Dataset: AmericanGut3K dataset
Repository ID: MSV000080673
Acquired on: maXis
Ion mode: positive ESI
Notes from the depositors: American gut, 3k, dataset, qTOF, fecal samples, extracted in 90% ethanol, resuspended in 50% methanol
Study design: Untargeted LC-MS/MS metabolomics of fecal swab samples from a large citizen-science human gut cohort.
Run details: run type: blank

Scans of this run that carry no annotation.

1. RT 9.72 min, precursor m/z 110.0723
[110.095, int 606 / 110.069, int 10000 / 109.076, int 7061]

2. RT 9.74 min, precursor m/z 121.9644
[121.966, int 10000 / 107.061, int 2688 / 80.047, int 2258 / 79.023, int 5161]

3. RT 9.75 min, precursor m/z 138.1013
[138.102, int 10000 / 121.054, int 555 / 117.007, int 966 / 97.059, int 628 / 80.947, int 701]

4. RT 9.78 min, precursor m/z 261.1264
[261.130, int 10000 / 259.109, int 254 / 219.988, int 254 / 216.005, int 278 / 206.880, int 375 / 176.084, int 314 / 126.028, int 677 / 101.066, int 266 / 92.979, int 266 / 90.976, int 1161]

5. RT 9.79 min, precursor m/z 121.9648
[121.968, int 10000 / 108.078, int 5652 / 105.070, int 5436 / 94.065, int 4567]

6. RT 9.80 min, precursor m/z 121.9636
[121.965, int 10000 / 82.067, int 7443]

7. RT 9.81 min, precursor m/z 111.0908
[111.090, int 10000 / 95.088, int 612 / 88.005, int 1055]

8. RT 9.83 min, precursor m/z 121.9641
[122.096, int 10000 / 122.071, int 6470 / 121.965, int 8706 / 121.078, int 3059]

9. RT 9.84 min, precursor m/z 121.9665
[122.095, int 9722 / 122.072, int 5186 / 121.966, int 10000 / 121.077, int 1573]

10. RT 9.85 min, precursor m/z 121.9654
[121.963, int 10000 / 108.066, int 2500 / 107.062, int 1638 / 82.062, int 2156]

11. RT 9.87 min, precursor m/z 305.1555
[305.157, int 10000 / 303.164, int 1012 / 260.923, int 400 / 246.098, int 494 / 218.090, int 447 / 212.241, int 2164 / 190.021, int 2611 / 170.031, int 941 / 169.044, int 847 / 168.035, int 659 / 162.999, int 517 / 151.011, int 565 / 147.012, int 753 / 134.025, int 800 / 114.068, int 988 / 87.975, int 494 / 85.039, int 682]

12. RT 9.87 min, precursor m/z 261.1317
[261.130, int 10000 / 220.127, int 461 / 198.087, int 795 / 186.136, int 846 / 175.038, int 667 / 174.073, int 487 / 161.090, int 513 / 139.085, int 590 / 126.025, int 667 / 90.977, int 2615]

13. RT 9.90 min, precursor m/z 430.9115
[429.345, int 1213 / 429.287, int 2065 / 428.338, int 1509 / 428.238, int 1180 / 410.440, int 1246 / 363.108, int 951 / 362.104, int 688 / 315.969, int 787 / 275.044, int 951 / 253.108, int 721 / 229.018, int 721 / 226.952, int 10000 / 190.023, int 688 / 170.028, int 1147 / 158.961, int 1082 / 147.007, int 721 / 111.071, int 951 / 90.976, int 2491]

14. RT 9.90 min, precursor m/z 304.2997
[304.296, int 10000 / 302.311, int 909 / 301.160, int 871 / 263.016, int 1326 / 229.110, int 985 / 214.238, int 1061 / 213.236, int 2008 / 212.236, int 2197 / 194.799, int 1023 / 190.020, int 3711 / 170.030, int 1136 / 168.032, int 2803 / 158.999, int 1212 / 151.009, int 1099 / 92.057, int 1136 / 91.056, int 1099 / 90.977, int 795 / 87.977, int 1099]

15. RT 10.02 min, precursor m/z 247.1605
[247.164, int 1934 / 230.144, int 397 / 229.169, int 430 / 207.138, int 298 / 206.161, int 380 / 204.988, int 545 / 189.105, int 347 / 189.047, int 347 / 165.115, int 942 / 162.102, int 264 / 148.084, int 1587 / 125.089, int 2893 / 124.087, int 10000 / 83.058, int 364 / 80.946, int 777]

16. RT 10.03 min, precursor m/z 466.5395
[466.535, int 10000 / 465.015, int 652 / 464.149, int 794 / 407.247, int 550 / 384.967, int 570 / 243.938, int 733 / 234.018, int 733 / 233.903, int 652 / 233.014, int 1059 / 226.950, int 835 / 217.080, int 713 / 214.252, int 550 / 191.010, int 570 / 167.139, int 652 / 162.997, int 1059 / 161.010, int 550 / 158.964, int 652 / 82.027, int 570]

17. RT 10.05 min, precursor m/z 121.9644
[121.964, int 10000 / 82.066, int 1946]

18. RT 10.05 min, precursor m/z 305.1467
[303.139, int 4296 / 258.010, int 5768 / 215.162, int 1538 / 212.234, int 6921 / 190.019, int 10000 / 171.996, int 1602 / 171.033, int 1474 / 170.024, int 1602 / 169.035, int 1410 / 168.038, int 5000 / 155.967, int 3396 / 151.009, int 4808 / 147.013, int 1730 / 139.054, int 1922 / 108.999, int 1474 / 104.009, int 1474 / 87.976, int 1410 / 80.946, int 4616]

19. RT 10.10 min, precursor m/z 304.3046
[282.134, int 5394 / 281.015, int 3371 / 257.991, int 2360 / 235.127, int 2022 / 216.007, int 1909 / 213.243, int 2022 / 212.239, int 8311 / 197.975, int 2022 / 190.017, int 10000 / 184.984, int 2135 / 184.891, int 3596 / 168.039, int 6177 / 158.999, int 3034 / 155.965, int 3145 / 147.014, int 2920 / 91.052, int 8202 / 90.976, int 2135 / 87.975, int 2583]

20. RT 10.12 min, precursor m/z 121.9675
[122.077, int 1666 / 121.965, int 10000]

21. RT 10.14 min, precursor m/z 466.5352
[466.539, int 10000 / 449.281, int 442 / 378.920, int 353 / 367.325, int 353 / 251.307, int 442 / 239.041, int 353 / 233.025, int 427 / 228.963, int 368 / 227.951, int 545 / 226.950, int 398 / 182.962, int 412 / 170.030, int 457 / 162.999, int 353 / 158.955, int 560 / 133.081, int 412 / 92.985, int 501 / 90.975, int 1119 / 87.976, int 339]

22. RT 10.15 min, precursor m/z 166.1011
[164.114, int 318 / 149.106, int 306 / 148.086, int 573 / 137.094, int 331 / 125.091, int 408 / 125.065, int 306 / 124.086, int 10000 / 123.085, int 433 / 121.069, int 420 / 107.058, int 255 / 84.063, int 344 / 84.044, int 484]

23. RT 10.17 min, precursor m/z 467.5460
[464.954, int 4687 / 398.987, int 4219 / 397.153, int 4376 / 338.918, int 3906 / 285.018, int 4063 / 259.090, int 4063 / 246.933, int 4376 / 242.288, int 4376 / 233.071, int 4533 / 228.958, int 5781 / 226.951, int 4219 / 162.998, int 10000 / 162.018, int 3906 / 148.014, int 4063 / 147.014, int 6564 / 97.057, int 4063 / 90.976, int 9530 / 88.076, int 3906]

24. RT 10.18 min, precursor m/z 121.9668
[121.964, int 10000 / 106.064, int 623]

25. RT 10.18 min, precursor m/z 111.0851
[111.089, int 10000 / 111.061, int 657 / 110.099, int 387 / 110.071, int 2003]

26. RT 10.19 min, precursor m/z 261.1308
[261.131, int 10000 / 259.119, int 657 / 244.166, int 320 / 244.124, int 471 / 243.150, int 320 / 222.975, int 488 / 216.074, int 337 / 145.070, int 573 / 90.976, int 825]

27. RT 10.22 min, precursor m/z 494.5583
[492.426, int 4286 / 451.306, int 6347 / 437.222, int 8729 / 375.262, int 6824 / 358.944, int 6347 / 326.872, int 6508 / 325.810, int 3967 / 294.945, int 5239 / 288.955, int 3967 / 264.988, int 3809 / 258.936, int 4128 / 258.113, int 3492 / 186.127, int 4761 / 158.962, int 10000 / 147.020, int 5558 / 93.069, int 4286 / 90.975, int 4920 / 87.975, int 4128]

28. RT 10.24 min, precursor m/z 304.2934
[302.300, int 2458 / 212.242, int 9409 / 212.200, int 2882 / 201.129, int 3221 / 199.111, int 1525 / 190.022, int 10000 / 173.082, int 2288 / 170.033, int 3304 / 168.038, int 4833 / 164.121, int 1441 / 155.960, int 1949 / 152.005, int 1949 / 151.007, int 3137 / 147.011, int 2543 / 113.059, int 1356 / 91.056, int 2458 / 90.972, int 2288 / 87.971, int 1781]

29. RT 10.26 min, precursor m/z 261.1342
[235.938, int 2685 / 199.066, int 2388 / 189.085, int 3581 / 176.104, int 4627 / 174.058, int 4179 / 164.070, int 2834 / 158.960, int 4029 / 144.038, int 4925 / 129.069, int 2834 / 126.024, int 2685 / 90.976, int 10000]

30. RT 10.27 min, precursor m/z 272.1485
[272.150, int 2527 / 270.316, int 10000 / 256.151, int 796 / 254.243, int 692 / 231.143, int 1177 / 230.134, int 4497 / 204.985, int 1177 / 204.956, int 900 / 203.062, int 1072 / 201.013, int 554 / 189.108, int 900 / 160.119, int 1003 / 149.072, int 727 / 82.945, int 657]
